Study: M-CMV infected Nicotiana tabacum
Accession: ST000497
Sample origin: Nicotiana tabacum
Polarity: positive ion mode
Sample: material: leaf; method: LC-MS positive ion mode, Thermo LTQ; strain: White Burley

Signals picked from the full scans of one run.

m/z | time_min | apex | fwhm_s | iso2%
443.5 | 6.04 | 2.7e4 | 3 | -
296.1 | 6.04 | 2.5e4 | 3 | -
879.4 | 6.04 | 2.4e4 | 4 | -
808.0 | 6.04 | 2.1e4 | 2 | -
341.5 | 6.04 | 2.1e4 | 2 | -
914.9 | 6.04 | 1.9e4 | 4 | -
730.3 | 6.04 | 1.8e4 | 2 | -
549.7 | 6.04 | 1.7e4 | 3 | -
953.8 | 6.04 | 1.6e4 | 6 | -
579.3 | 6.04 | 1.6e4 | 2 | -
686.6 | 6.04 | 1.6e4 | 4 | -
832.7 | 6.04 | 1.5e4 | 5 | -
752.7 | 6.04 | 1.5e4 | 4 | -
115.0 | 6.04 | 1.5e4 | 6 | -
949.0 | 6.04 | 1.4e4 | 3 | -
184.3 | 6.04 | 1.4e4 | 3 | -
758.4 | 6.04 | 1.3e4 | 5 | -
705.9 | 6.04 | 2.7e4 | 4 | 29
964.6 | 6.04 | 2.3e4 | 3 | -
823.7 | 6.04 | 2.1e4 | 4 | -
770.7 | 6.04 | 1.9e4 | 4 | -
777.6 | 6.04 | 1.8e4 | 5 | -
754.3 | 6.04 | 1.5e4 | 6 | -
633.8 | 6.04 | 1.5e4 | 4 | -
445.3 | 6.04 | 1.3e4 | 4 | -
607.6 | 6.05 | 6.7e4 | 3 | 26
198.2 | 6.05 | 4.7e4 | 7 | -
295.4 | 6.05 | 3.5e4 | 3 | -
803.8 | 6.05 | 2.5e4 | 3 | -
548.2 | 6.05 | 2.3e4 | 4 | -
122.2 | 6.05 | 1.8e4 | 3 | -
940.6 | 6.05 | 1.6e4 | 5 | -
637.6 | 6.05 | 1.5e4 | 4 | -
838.7 | 6.05 | 1.4e4 | 3 | -
195.1 | 6.05 | 1.4e4 | 3 | -
898.8 | 6.05 | 1.3e4 | 4 | -
600.6 | 6.05 | 1.3e4 | 2 | -
585.6 | 6.05 | 1.3e4 | 11 | -
699.5 | 6.06 | 4.4e4 | 3 | -
394.6 | 6.06 | 4.0e4 | 2 | -
874.1 | 6.06 | 2.7e4 | 3 | -
303.2 | 6.06 | 2.4e4 | 2 | -
846.6 | 6.06 | 1.7e4 | 6 | -
930.1 | 6.06 | 1.5e4 | 3 | -
949.8 | 6.06 | 1.4e4 | 4 | -
918.5 | 6.06 | 1.3e4 | 3 | -
302.3 | 6.06 | 1.3e4 | 5 | -
848.8 | 6.07 | 3.3e4 | 4 | -
909.8 | 6.07 | 2.5e4 | 4 | -
628.2 | 6.07 | 2.4e4 | 4 | -
900.6 | 6.07 | 2.3e4 | 5 | -
794.8 | 6.07 | 1.9e4 | 3 | -
197.0 | 6.07 | 1.6e4 | 6 | -
704.7 | 6.07 | 1.3e4 | 5 | -
885.7 | 6.07 | 5.8e4 | 4 | -
849.9 | 6.07 | 4.9e4 | 3 | -
853.9 | 6.07 | 4.5e4 | 6 | -
850.9 | 6.07 | 4.4e4 | 2 | -
852.8 | 6.07 | 3.6e4 | 4 | -
353.2 | 6.07 | 3.3e4 | 2 | -
951.7 | 6.07 | 3.2e4 | 4 | -
192.8 | 6.07 | 3.1e4 | 5 | -
462.3 | 6.07 | 2.7e4 | 3 | -
666.5 | 6.07 | 2.7e4 | 3 | -
908.8 | 6.07 | 2.5e4 | 4 | -
925.1 | 6.07 | 2.5e4 | 5 | -
200.1 | 6.07 | 2.3e4 | 3 | -
821.8 | 6.07 | 2.2e4 | 3 | -
634.7 | 6.07 | 2.0e4 | 4 | -
834.6 | 6.07 | 1.9e4 | 3 | -
346.2 | 6.07 | 1.8e4 | 2 | -
970.5 | 6.07 | 1.7e4 | 5 | -
941.9 | 6.07 | 1.7e4 | 3 | -
892.3 | 6.07 | 1.6e4 | 5 | -
856.3 | 6.07 | 1.6e4 | 3 | -
933.9 | 6.07 | 1.6e4 | 3 | -
935.9 | 6.07 | 1.5e4 | 3 | -
182.1 | 6.07 | 1.5e4 | 5 | -
463.4 | 6.07 | 1.4e4 | 3 | -
883.5 | 6.07 | 1.4e4 | 7 | -
881.2 | 6.08 | 7.0e4 | 7 | -
852.0 | 6.08 | 4.1e4 | 4 | -
94.9 | 6.08 | 2.7e4 | 6 | -
926.6 | 6.08 | 1.9e4 | 3 | -
665.5 | 6.08 | 1.7e4 | 3 | -
196.1 | 6.08 | 1.4e4 | 2 | -
859.7 | 6.08 | 1.4e4 | 5 | -
768.5 | 6.08 | 1.4e4 | 3 | -
911.5 | 6.08 | 1.3e4 | 2 | -
822.8 | 6.09 | 4.1e4 | 4 | -
695.1 | 6.09 | 4.1e4 | 4 | -
818.7 | 6.09 | 2.2e4 | 7 | -
969.6 | 6.09 | 1.6e4 | 7 | -
213.1 | 6.09 | 1.5e4 | 4 | -
888.7 | 6.10 | 2.9e4 | 17 | -
688.5 | 6.10 | 2.4e4 | 2 | -
433.4 | 6.10 | 2.8e4 | 2 | -
929.6 | 6.10 | 2.8e4 | 4 | -
687.7 | 6.10 | 2.4e4 | 4 | -
985.8 | 6.10 | 2.3e4 | 2 | -
